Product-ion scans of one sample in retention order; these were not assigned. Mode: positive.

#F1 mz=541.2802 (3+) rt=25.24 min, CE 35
491.3117 <1259>
509.6911 <991>
525.6808 <677>
736.5027 <10000>

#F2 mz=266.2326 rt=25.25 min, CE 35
166.0078 <1126>
167.1317 <612>
174.0090 <862>
202.0407 <5752>
223.2728 <424>
237.9856 <10000>
239.0444 <428>
248.1845 <1061>
249.2698 <833>
258.2004 <1281>

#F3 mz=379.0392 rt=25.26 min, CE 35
309.9174 <2935>
310.9240 <10000>

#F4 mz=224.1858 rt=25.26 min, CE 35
182.8974 <1753>
207.0439 <10000>
208.1182 <1357>

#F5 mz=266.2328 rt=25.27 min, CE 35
166.0842 <1254>
167.0384 <558>
173.9616 <753>
202.0891 <5347>
230.0792 <453>
238.0080 <10000>
248.1426 <875>
249.2630 <718>
258.0367 <907>

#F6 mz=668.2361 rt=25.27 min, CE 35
330.1283 <10000>
339.1230 <489>

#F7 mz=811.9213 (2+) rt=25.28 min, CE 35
666.2568 <846>
666.9293 <795>
680.2152 <1846>
680.9866 <3784>
723.3006 <1188>
737.1749 <10000>
738.0117 <1644>
788.9728 <2507>
794.2158 <878>
1164.5791 <590>
1165.5446 <925>
1166.4993 <1461>
1167.5107 <491>
1223.5514 <772>

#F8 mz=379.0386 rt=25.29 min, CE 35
310.0283 <3630>
311.0051 <10000>

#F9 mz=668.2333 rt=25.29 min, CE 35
330.1264 <10000>
339.1025 <413>

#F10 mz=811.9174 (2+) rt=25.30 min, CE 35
666.6317 <1306>
680.1685 <1868>
680.9780 <4551>
723.3563 <1353>
728.6281 <718>
736.6241 <2971>
737.4489 <10000>
789.0214 <2605>
794.1202 <1284>
1066.4155 <507>
1067.4011 <659>
1165.4833 <1181>
1166.5100 <1400>
1223.5557 <851>

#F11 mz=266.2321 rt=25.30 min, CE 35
166.0370 <1505>
167.0974 <538>
174.1494 <464>
202.0543 <4658>
237.9504 <10000>
249.1766 <612>

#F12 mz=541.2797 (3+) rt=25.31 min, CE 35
491.3604 <1337>
509.6790 <878>
525.6161 <644>
736.5141 <10000>

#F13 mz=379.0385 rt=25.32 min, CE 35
309.9433 <3228>
310.9380 <10000>

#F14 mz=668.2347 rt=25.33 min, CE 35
330.1015 <10000>
338.9715 <416>
506.1154 <523>

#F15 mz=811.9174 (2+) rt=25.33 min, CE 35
666.1677 <1139>
666.9137 <1870>
679.8587 <1268>
680.7122 <6992>
681.4598 <1573>
723.2170 <2297>
736.6899 <4312>
737.3212 <10000>
737.9328 <2502>
788.7836 <3191>
789.5385 <968>
794.2531 <1227>
1165.6018 <1711>
1166.6226 <2305>

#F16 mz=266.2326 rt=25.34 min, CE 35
166.0886 <1051>
166.9829 <650>
174.1148 <728>
202.0962 <4546>
203.1340 <452>
238.0701 <10000>
239.0671 <510>
249.1244 <2147>
257.8419 <1027>

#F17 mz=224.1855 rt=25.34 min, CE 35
154.0683 <598>
182.8890 <1083>
189.1323 <608>
207.0046 <10000>
208.0255 <2159>

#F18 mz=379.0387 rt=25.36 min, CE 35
309.9931 <3142>
310.9598 <10000>

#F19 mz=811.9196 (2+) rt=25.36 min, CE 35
666.1260 <538>
667.0246 <801>
680.1849 <1880>
680.9211 <3911>
723.5031 <1176>
728.6747 <645>
737.1320 <10000>
737.9620 <2408>
788.9703 <2512>
793.7414 <586>
794.5084 <750>
1165.5697 <1118>
1166.5513 <1324>
1223.5957 <557>

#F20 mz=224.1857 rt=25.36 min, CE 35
161.0996 <576>
182.8871 <1153>
189.0475 <404>
196.9949 <403>
207.0463 <10000>
208.0558 <1708>

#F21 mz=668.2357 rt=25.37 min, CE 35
330.1349 <10000>
339.0824 <685>
475.1945 <449>
506.1310 <732>

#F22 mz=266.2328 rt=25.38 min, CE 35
166.0027 <1232>
167.1095 <811>
174.0633 <544>
202.0684 <5737>
222.1489 <443>
237.9626 <10000>
249.1758 <5923>
257.9598 <1070>

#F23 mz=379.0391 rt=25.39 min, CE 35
309.9761 <3413>
310.9418 <10000>

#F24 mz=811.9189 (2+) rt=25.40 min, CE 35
666.5611 <1938>
680.1811 <2839>
680.9587 <5645>
723.6226 <1727>
736.7961 <6255>
737.4128 <10000>
738.0374 <2278>
788.9392 <3201>
793.7720 <887>
794.4537 <1138>
1067.4290 <1199>
1165.6053 <1802>
1166.5603 <1826>
1223.4915 <819>

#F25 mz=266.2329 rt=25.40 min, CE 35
138.0833 <455>
165.9210 <1254>
166.9370 <642>
174.0315 <791>
202.0329 <7754>
203.0944 <608>
223.0019 <529>
238.0367 <10000>
249.1329 <7217>
257.9188 <1855>

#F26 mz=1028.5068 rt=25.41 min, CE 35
307.2681 <732>
315.3119 <731>
363.3724 <701>
387.3130 <1949>
392.4072 <3733>
399.1648 <1608>
410.3696 <7134>
417.3084 <1581>
435.2744 <10000>
554.6183 <1030>
572.2771 <2998>
572.8871 <1203>
579.6300 <894>
896.4683 <823>

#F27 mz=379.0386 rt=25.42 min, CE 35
309.9825 <2852>
310.9632 <10000>

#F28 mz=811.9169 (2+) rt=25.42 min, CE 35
666.9454 <1337>
680.1801 <2095>
680.9158 <4939>
723.5269 <1504>
736.6684 <2754>
737.4391 <10000>
788.8306 <2141>
789.5178 <784>
794.1772 <1044>
802.6238 <594>
1164.6321 <607>
1165.7087 <1436>
1166.5579 <1121>
1223.5161 <620>

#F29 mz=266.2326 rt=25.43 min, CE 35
166.1327 <670>
174.0213 <656>
174.9690 <447>
202.0814 <5728>
223.0896 <439>
237.9645 <10000>
248.1353 <517>
249.2112 <665>

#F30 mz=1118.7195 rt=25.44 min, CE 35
374.2894 <4011>
502.6669 <10000>
548.1232 <4009>
712.3090 <6108>
861.3015 <3496>
956.4403 <8257>

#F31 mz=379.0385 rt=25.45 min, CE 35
310.0630 <3953>
310.9725 <10000>

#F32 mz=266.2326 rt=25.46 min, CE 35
138.1054 <444>
166.0876 <1148>
167.1189 <529>
174.0182 <581>
202.0116 <6724>
222.1934 <699>
238.0272 <10000>
238.9395 <646>
249.1646 <1223>
251.1561 <579>
258.3171 <571>

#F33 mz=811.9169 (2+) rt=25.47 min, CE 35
666.2357 <626>
667.0245 <1340>
680.2042 <3044>
680.9533 <5757>
723.5762 <1360>
728.7017 <679>
736.9236 <6880>
737.5412 <10000>
788.9556 <2852>
794.1178 <1455>
1164.5571 <650>
1165.4938 <1097>
1166.5258 <2406>
1223.5455 <908>

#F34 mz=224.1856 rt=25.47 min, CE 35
182.9317 <4529>
189.0599 <551>
197.0097 <700>
206.1255 <1022>
207.1243 <10000>
208.1462 <3640>

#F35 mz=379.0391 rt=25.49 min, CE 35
309.9688 <3184>
311.0264 <10000>

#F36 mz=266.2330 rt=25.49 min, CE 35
166.0969 <773>
167.1277 <614>
202.0307 <4883>
223.0570 <725>
238.0163 <10000>
239.1680 <438>
249.1562 <968>
257.7707 <1884>

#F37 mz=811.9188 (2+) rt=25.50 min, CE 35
666.6379 <1105>
680.1813 <2349>
680.7820 <3005>
681.3828 <1107>
723.2873 <1019>
728.5873 <748>
736.6644 <3555>
737.4521 <10000>
788.9578 <2272>
794.1318 <1337>
1067.5071 <766>
1165.4972 <1140>
1166.4895 <1456>
1223.5388 <750>

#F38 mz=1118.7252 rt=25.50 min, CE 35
486.1716 <5308>
602.2074 <1763>
603.4880 <2429>
608.4583 <4734>
615.2843 <1936>
785.4178 <10000>
1012.0728 <7930>
1088.9967 <4204>

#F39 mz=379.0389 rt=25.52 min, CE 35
309.9865 <3093>
310.9802 <10000>

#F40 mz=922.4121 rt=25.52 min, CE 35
318.2860 <1145>
327.0832 <980>
369.1016 <1636>
504.2061 <1702>
679.0297 <1062>
693.9982 <810>
732.6955 <1354>
759.2408 <830>
789.8226 <10000>
825.3004 <1830>
838.8678 <2360>
847.0457 <1086>
886.2380 <2766>
904.5468 <1647>

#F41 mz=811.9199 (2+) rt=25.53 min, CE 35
666.1802 <711>
666.9330 <1288>
680.1932 <2278>
680.9123 <5581>
723.3258 <1782>
736.8700 <6396>
737.6144 <10000>
788.8881 <1766>
794.2544 <859>
1067.3867 <627>
1164.5530 <792>
1165.6105 <1355>
1166.5284 <1917>
1223.5771 <847>

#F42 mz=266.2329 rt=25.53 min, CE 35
166.1987 <1534>
167.1119 <551>
174.0969 <464>
195.0662 <754>
202.0512 <6172>
221.8725 <597>
223.0048 <745>
237.9698 <10000>
238.9786 <692>
248.0996 <609>
249.0749 <847>

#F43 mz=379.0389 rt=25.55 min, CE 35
309.9908 <3083>
310.9778 <10000>

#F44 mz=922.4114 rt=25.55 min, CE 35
343.8923 <1924>
513.4971 <1902>
598.0549 <2666>
679.0505 <1726>
688.6231 <1649>
704.1765 <2046>
716.3608 <5425>
742.3013 <2129>
789.8961 <10000>
791.1295 <2610>
807.7629 <2637>
844.4796 <2554>
904.7659 <4028>
907.0803 <1764>

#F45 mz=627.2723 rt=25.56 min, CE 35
314.2941 <5781>
395.3026 <559>
396.2682 <994>
412.8992 <902>
413.8821 <641>
415.3055 <2174>
423.0652 <575>
447.9988 <1770>
451.0820 <684>
468.3632 <577>
474.1303 <949>
595.3863 <815>
608.1867 <631>
609.2291 <10000>

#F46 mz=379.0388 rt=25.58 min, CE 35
310.0367 <3560>
310.9818 <10000>

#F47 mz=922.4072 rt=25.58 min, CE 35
330.0489 <1412>
454.2361 <1238>
576.4753 <1495>
583.5051 <1560>
626.2699 <1315>
678.1084 <1423>
759.3191 <1753>
760.4089 <2042>
789.9186 <10000>
791.1483 <1902>
852.7221 <1442>
899.7589 <2465>
903.3339 <2467>
904.3336 <1427>

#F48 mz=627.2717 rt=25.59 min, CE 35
314.1756 <2386>
395.1398 <1649>
413.4989 <1252>
414.7773 <1636>
415.4780 <2073>
448.0143 <4221>
474.3105 <919>
479.3932 <1072>
523.3459 <1295>
566.0373 <978>
594.9045 <2130>
596.0976 <2345>
609.1492 <10000>
610.4731 <2332>

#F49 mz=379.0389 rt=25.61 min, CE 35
310.0010 <2976>
310.9892 <10000>

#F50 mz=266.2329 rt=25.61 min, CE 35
119.0881 <497>
166.1412 <1492>
167.1226 <687>
173.9281 <722>
195.0678 <412>
202.0223 <7002>
222.1186 <442>
222.9776 <853>
237.9387 <10000>
238.8150 <459>
249.0276 <3162>
257.7491 <2156>

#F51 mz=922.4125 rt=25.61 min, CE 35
354.3798 <3384>
420.3691 <4351>
628.1461 <2081>
635.9356 <2296>
658.1733 <2461>
676.1109 <2303>
677.9178 <4775>
679.0004 <2876>
760.2761 <7739>
776.5220 <2415>
790.1902 <10000>
791.0082 <3870>
841.2684 <2625>
851.1153 <4766>

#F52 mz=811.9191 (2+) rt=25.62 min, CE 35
666.3196 <636>
667.0808 <729>
680.3348 <3313>
681.0873 <3420>
723.5269 <1691>
736.6994 <3320>
737.4348 <10000>
788.9850 <1760>
794.5284 <583>
1067.5334 <609>
1164.4111 <603>
1165.5039 <1068>
1166.4771 <1606>
1223.4885 <859>

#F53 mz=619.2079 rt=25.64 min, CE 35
233.1607 <551>
259.1319 <723>
295.2656 <1431>
308.1763 <10000>
309.1961 <2428>
324.8367 <930>
456.2622 <455>
456.9860 <515>
470.2828 <577>
471.4461 <1429>
489.3773 <480>
494.4653 <878>
502.3466 <420>
600.7403 <892>

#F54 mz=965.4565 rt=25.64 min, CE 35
317.2346 <5273>
347.9150 <2764>
378.2021 <10000>
490.1541 <1605>
548.5380 <7891>
577.2031 <4480>
635.5952 <3359>
640.4373 <4331>
641.1142 <4336>
675.2562 <7109>
738.1912 <7524>
887.7861 <2136>
904.3874 <2847>
933.1981 <2612>

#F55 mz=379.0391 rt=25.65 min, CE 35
309.9813 <2983>
310.9673 <10000>

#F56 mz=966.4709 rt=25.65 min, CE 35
362.0715 <4780>
445.3090 <3289>
507.5300 <3511>
546.6989 <1232>
634.2989 <3535>
739.5751 <1852>
741.4758 <1486>
795.0832 <2629>
817.5618 <3474>
819.2410 <2654>
852.3898 <2527>
902.1774 <10000>
930.1386 <8872>
934.4020 <2275>

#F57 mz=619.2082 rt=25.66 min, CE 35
179.0132 <795>
240.7531 <428>
293.0723 <434>
294.8787 <1210>
300.0743 <691>
308.0986 <10000>
309.0855 <1194>
311.1744 <426>
325.1362 <743>
456.7489 <872>
471.2707 <728>
559.0731 <720>
601.1060 <464>

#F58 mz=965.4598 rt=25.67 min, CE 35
540.4894 <977>
596.2689 <984>
803.3767 <2284>
867.1803 <3743>
929.1920 <5430>
934.5327 <1410>
937.6199 <10000>
947.2183 <2913>

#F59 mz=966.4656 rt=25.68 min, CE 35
300.3070 <2632>
523.4838 <2120>
621.2761 <1880>
625.4009 <2378>
627.3416 <1367>
751.9573 <1257>
795.1057 <1880>
804.3270 <4080>
810.7575 <2466>
837.3101 <1355>
852.4695 <4578>
881.4805 <1837>
930.2263 <7231>
948.1453 <10000>

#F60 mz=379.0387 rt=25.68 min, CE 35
309.9788 <3271>
310.9547 <10000>

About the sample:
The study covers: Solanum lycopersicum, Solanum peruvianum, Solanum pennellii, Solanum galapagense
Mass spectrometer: LTQ-FT (Thermo Fisher Scientific)
Run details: cultivar: LA3858; organism: Solanum peruvianum; tissue: fruit
Project: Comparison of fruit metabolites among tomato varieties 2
